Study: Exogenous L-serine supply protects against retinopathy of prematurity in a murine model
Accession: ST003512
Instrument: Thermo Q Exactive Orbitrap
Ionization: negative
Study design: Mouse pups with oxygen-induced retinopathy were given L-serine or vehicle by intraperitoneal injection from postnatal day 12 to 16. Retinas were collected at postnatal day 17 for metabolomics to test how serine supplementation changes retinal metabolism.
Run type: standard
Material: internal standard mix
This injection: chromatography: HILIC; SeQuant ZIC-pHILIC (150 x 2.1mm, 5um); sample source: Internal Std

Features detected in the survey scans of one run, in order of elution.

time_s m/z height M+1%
175 115.5761 1.2e4 -
175 273.1094 1.1e4 -
177 277.1434 3.4e4 -
177 163.1113 3.0e4 -
177 449.1482 2.7e4 -
177 240.0579 2.3e4 -
177 223.7970 2.2e4 -
177 121.9891 2.0e4 -
177 141.0191 2.0e4 -
177 221.7991 1.9e4 -
177 251.9940 1.5e4 -
177 297.0460 1.4e4 -
178 99.0009 3.5e4 -
178 271.9619 3.2e4 -
178 295.1541 2.7e4 -
178 134.8633 2.2e4 -
178 209.1533 1.9e4 -
178 174.0851 1.9e4 -
178 257.2385 1.8e4 -
178 210.9242 1.6e4 -
178 202.1084 1.6e4 -
178 203.0753 1.4e4 -
178 271.0938 1.0e4 -
178 211.0804 9.9e3 -
178 78.3531 9.6e3 -
180 467.1392 3.4e4 -
180 207.1376 3.1e4 -
180 232.1190 9.3e3 -
181 241.0709 1.9e4 -
181 254.1147 1.1e4 -
182 225.1230 2.7e4 -
182 138.0181 2.3e4 -
182 109.0505 2.2e4 -
182 299.0251 2.0e4 -
182 126.0658 1.9e4 -
182 358.8990 1.6e4 -
182 125.0534 1.3e4 -
182 462.3057 1.2e4 -
184 187.1325 1.7e4 -
184 199.0889 1.7e4 -
184 246.9341 1.5e4 -
184 235.0724 1.5e4 -
184 105.9803 8.4e3 -
185 271.9538 2.4e4 -
185 178.0800 1.4e4 -
185 574.9154 1.1e4 -
186 263.0462 2.8e4 -
186 192.0809 2.2e4 -
186 116.0524 2.1e4 -
186 217.8344 1.3e4 -
186 254.2195 1.0e4 -
189 228.0989 1.7e4 -
189 83.0101 1.7e4 -
189 109.0186 1.2e4 -
189 153.0766 1.1e4 -
189 198.0406 9.2e3 -
190 320.8634 2.0e4 -
190 83.0432 1.2e4 -
190 189.0404 1.2e4 -
192 220.0998 3.6e4 -
192 213.1482 1.2e4 -
193 109.9406 3.1e4 -
193 111.9361 1.5e4 -
193 108.0463 9.9e3 -
194 185.0730 3.5e4 -
194 194.9722 3.4e4 -
194 128.9660 2.8e4 -
194 173.0566 1.9e4 -
194 280.1305 1.6e4 -
194 183.0297 1.4e4 -
194 121.0028 1.0e4 -
195 131.0599 3.5e4 -
195 152.0814 3.3e4 -
195 149.0705 3.2e4 -
195 147.0742 2.3e4 -
195 254.1148 2.2e4 -
195 233.9833 2.2e4 -
195 296.1253 1.9e4 -
195 74.0235 1.9e4 -
195 281.1143 1.8e4 -
195 353.9523 1.8e4 -
195 107.0600 1.8e4 -
195 204.0513 1.8e4 -
195 105.0318 1.7e4 -
195 144.0188 1.6e4 -
195 85.0394 1.6e4 -
195 279.6651 1.5e4 -
195 158.0582 1.5e4 -
195 217.0910 1.4e4 -
195 132.0827 1.4e4 -
195 132.9279 1.3e4 -
195 294.1098 1.2e4 -
195 85.0030 1.1e4 -
195 93.0194 1.1e4 -
195 78.3526 1.1e4 -
195 232.1189 1.1e4 -
195 91.0445 1.1e4 -
195 211.0803 1.1e4 -
195 69.8905 1.0e4 -
197 156.9391 3.2e4 -
197 94.9628 2.2e4 -
197 267.2318 1.3e4 -
197 135.9436 1.1e4 -
197 259.0937 1.1e4 -
197 223.7968 1.0e4 -
198 233.9181 2.6e4 -
198 258.9198 1.6e4 -
198 244.1191 1.6e4 -
198 199.1325 1.4e4 -
198 137.0261 1.4e4 -
198 153.0654 1.3e4 -
198 309.1517 8.8e3 -
199 201.1117 3.3e4 -
199 299.1477 1.2e4 -
199 226.0914 1.1e4 -
201 134.0418 1.5e4 -
201 127.8958 1.5e4 -
201 239.0674 1.4e4 -
201 207.8639 1.3e4 -
201 279.1099 1.2e4 -
202 225.0062 3.2e4 -
202 185.1167 2.9e4 -
202 155.0699 2.8e4 -
202 235.9737 1.0e4 -
203 400.0923 2.6e4 -
203 204.9333 1.5e4 -
203 217.8345 1.2e4 -
203 201.0961 9.7e3 -
203 284.1253 9.7e3 -
205 199.0056 1.2e4 -
205 221.1030 1.0e4 -
206 212.8333 3.0e4 -
206 214.8314 2.5e4 -
206 221.0293 1.2e4 -
207 198.8635 2.3e4 -
207 205.8311 2.0e4 -
207 141.0191 1.4e4 -
207 126.0658 1.1e4 -
207 117.9272 1.0e4 -
209 187.1073 1.2e4 -
211 137.0229 1.6e4 -
211 90.9700 1.5e4 -
211 256.9598 1.5e4 -
211 235.0723 1.4e4 -
211 115.5761 1.4e4 -
211 195.0873 1.3e4 -
211 143.0474 1.2e4 -
211 206.1033 1.2e4 -
211 151.0387 8.9e3 -
211 313.9296 8.5e3 -
213 125.8989 3.3e4 -
213 310.9008 2.8e4 -
213 233.9230 2.2e4 -
213 134.8633 1.7e4 -
213 235.9523 1.7e4 -
213 178.9822 1.5e4 -
213 221.9161 1.5e4 -
213 69.9164 1.5e4 -
213 234.9311 1.1e4 -
214 132.8663 3.2e4 -
214 254.9105 2.4e4 -
214 78.3843 1.9e4 -
214 165.0541 1.6e4 -
214 89.0231 1.5e4 -
214 146.0475 8.1e3 -
214 242.1146 7.1e3 -
215 288.0372 2.7e4 -
215 499.1479 2.5e4 -
215 164.9697 2.3e4 -
215 129.0542 2.1e4 -
215 254.1035 1.4e4 -
215 168.0125 1.4e4 -
215 100.6796 1.3e4 -
215 100.9843 1.2e4 -
215 210.9123 1.2e4 -
215 629.2432 8.7e3 -
215 293.8898 8.4e3 -
217 124.0059 3.6e4 -
217 155.9454 3.1e4 -
217 203.8330 2.1e4 -
217 134.9716 1.8e4 -
217 73.0282 1.6e4 -
217 176.9278 1.5e4 -
217 174.0850 1.1e4 -
217 135.0284 9.2e3 -
218 169.9691 3.3e4 -
218 94.9623 2.7e4 -
218 139.0056 1.9e4 -
218 258.9199 1.6e4 -
218 157.0855 1.4e4 -
218 167.9339 1.4e4 -
218 69.9167 1.3e4 -
218 827.8546 9.9e3 -
218 78.3528 9.7e3 -
219 153.0767 1.2e4 -
221 83.0374 1.1e4 -
221 171.0106 9.9e3 -
221 226.5285 9.4e3 -
222 156.9427 2.2e4 -
222 105.0318 1.4e4 -
222 89.8161 9.1e3 -
222 574.9097 7.9e3 -
223 117.9273 1.4e4 -
223 100.6797 1.4e4 -
223 135.9436 1.3e4 -
223 233.9833 1.2e4 -
223 276.0991 1.0e4 -
223 684.1993 9.0e3 -
224 164.8983 2.0e4 -
224 238.1084 1.3e4 -
226 85.0394 1.4e4 -
227 162.0293 3.6e4 -
227 96.0190 2.9e4 -
227 129.0309 2.5e4 -
227 128.0338 2.1e4 -
227 74.0235 2.1e4 -
227 126.0658 1.7e4 -
227 143.0466 1.7e4 -
227 204.0514 1.6e4 -
227 109.0599 1.4e4 -
227 131.0078 1.3e4 -
227 132.0287 1.1e4 -
227 235.9737 1.1e4 -
227 163.0500 1.1e4 -
228 203.0753 1.3e4 -
230 259.0937 1.8e4 -
230 148.9993 1.6e4 -
230 236.0928 1.3e4 -
230 221.0294 1.2e4 -
230 209.0567 1.2e4 -
230 209.0818 1.1e4 -
230 248.1141 1.0e4 -
230 196.9704 8.8e3 -
231 131.0429 3.6e4 -
231 208.0614 1.6e4 -
231 120.0314 1.3e4 -
231 239.0673 1.3e4 -
232 110.0709 1.6e4 -
232 158.0583 1.3e4 -
232 234.9201 1.2e4 -
232 211.0803 1.1e4 -
234 134.0456 2.9e4 -
234 94.9625 2.2e4 -
234 294.1097 1.3e4 -
234 221.1030 1.3e4 -
234 906.1065 1.0e4 -
235 166.0970 1.1e4 -
235 118.9921 7.7e3 -
236 131.0698 2.6e4 -
236 203.8330 1.1e4 -
236 85.0031 9.5e3 -
238 215.0673 2.6e4 -
238 83.0372 1.9e4 -
238 203.0672 1.9e4 -
238 150.9964 1.5e4 -
238 132.0828 1.1e4 -
238 245.0780 1.1e4 -
238 198.0407 9.3e3 -
239 197.9658 2.6e4 -
239 88.4881 1.6e4 -
239 299.1476 1.3e4 -
239 280.0941 1.2e4 -
239 229.1081 1.2e4 -
239 93.0178 1.2e4 -
240 117.9272 1.4e4 -
240 72.0078 9.9e3 -
240 280.1304 8.8e3 -
242 67.0289 3.6e4 -
242 134.0412 2.0e4 -
242 103.0387 1.7e4 -
242 353.9537 1.0e4 -
242 69.8907 8.9e3 -
243 74.9895 3.2e4 -
243 93.0001 2.2e4 -
243 279.2317 2.2e4 -
243 139.0691 1.3e4 -
243 89.0231 1.2e4 -
243 574.9171 1.2e4 -
243 186.0851 1.2e4 -
243 137.0260 1.2e4 -
243 192.0513 1.2e4 -
243 91.0446 1.1e4 -
243 219.0985 1.0e4 -
245 134.0457 2.6e4 -
245 199.0975 2.1e4 -
245 92.0204 1.9e4 -
245 174.0851 1.6e4 -
245 228.0990 1.4e4 -
245 279.1101 1.4e4 -
245 231.0873 1.3e4 -
245 196.9706 1.3e4 -
245 323.1674 1.3e4 -
245 271.0937 1.2e4 -
245 97.0506 9.2e3 -
246 186.0407 2.3e4 -
246 148.0865 1.5e4 -
246 145.0141 1.3e4 -
246 263.1038 1.2e4 -
247 94.9959 2.5e4 -
247 103.0289 2.1e4 -
247 235.0725 1.6e4 -
247 88.4879 1.4e4 -
249 267.2318 1.6e4 -
249 313.1742 1.1e4 -
249 254.2194 1.1e4 -
249 258.1098 1.1e4 -
250 160.0246 3.3e4 -
250 132.0286 1.5e4 -
250 109.0599 1.4e4 -
250 161.0534 1.2e4 -
250 204.0513 1.2e4 -
251 139.0610 2.7e4 -
251 256.0940 2.2e4 -
251 185.0566 2.1e4 -
251 145.0585 2.1e4 -
251 105.0319 1.9e4 -
251 83.0375 1.8e4 -
251 82.9528 1.7e4 -
251 195.0873 1.6e4 -
251 254.1035 1.6e4 -
251 226.0914 1.4e4 -
251 82.0479 1.3e4 -
251 188.0644 1.3e4 -
251 96.0271 1.3e4 -
251 217.8345 1.2e4 -
251 171.0297 1.1e4 -
251 189.0596 1.0e4 -
251 629.2400 1.0e4 -
251 91.0133 8.4e3 -
251 159.0490 8.3e3 -
253 122.0709 3.6e4 -
253 109.0505 2.2e4 -
253 217.1081 1.7e4 -
253 83.0102 1.6e4 -
253 163.1113 1.4e4 -
253 214.8315 1.3e4 -
253 185.0647 1.3e4 -
253 150.0487 1.3e4 -
253 126.0658 1.3e4 -
253 153.0767 1.2e4 -
254 141.0192 2.2e4 -
254 162.0406 1.7e4 -
254 221.9163 1.6e4 -
254 134.8634 1.5e4 -
254 203.0754 1.4e4 -
254 202.1083 1.4e4 -
254 229.0912 1.2e4 -
254 100.6798 1.1e4 -
254 574.9054 1.1e4 -
254 244.0941 1.1e4 -
254 242.0782 1.0e4 -
254 187.2143 9.4e3 -
255 163.0691 2.3e4 -
255 94.9625 2.3e4 -
255 157.0855 2.0e4 -
255 84.7025 1.9e4 -
255 401.0764 1.6e4 -
255 88.4883 1.5e4 -
255 281.1144 1.4e4 -
255 271.1302 1.4e4 -
255 309.1207 1.3e4 -
255 69.9163 1.3e4 -
255 353.9505 1.3e4 -
255 233.9834 1.3e4 -
257 144.0473 3.3e4 -
257 85.0031 1.3e4 -
260 74.0234 1.6e4 -
260 195.9043 1.3e4 -
260 119.9933 1.0e4 -
262 294.1098 1.9e4 -
262 230.0670 1.5e4 -
262 96.0190 1.4e4 -
262 201.0961 1.3e4 -
262 154.0395 1.1e4 -
262 217.9907 9.8e3 -
262 180.0400 8.8e3 -
263 115.5764 1.4e4 -
263 258.0985 1.2e4 -
263 574.9222 1.2e4 -
263 235.9739 1.2e4 -
263 129.0318 1.1e4 -
263 167.0348 9.1e3 -
263 283.1302 8.4e3 -
264 192.0144 2.2e4 -
264 311.2944 1.8e4 -
264 173.0566 1.5e4 -
264 176.0194 1.4e4 -
264 153.0290 1.3e4 -
264 263.1039 1.2e4 -
264 78.3532 1.1e4 -
264 254.0783 1.1e4 -
264 827.8753 1.0e4 -
264 216.0513 8.5e3 -
266 209.0568 1.2e4 -
266 148.0865 1.2e4 -
266 280.0940 1.2e4 -
267 78.3844 2.0e4 -
267 167.9780 1.5e4 -
267 239.0674 1.5e4 -
267 184.0694 1.4e4 -
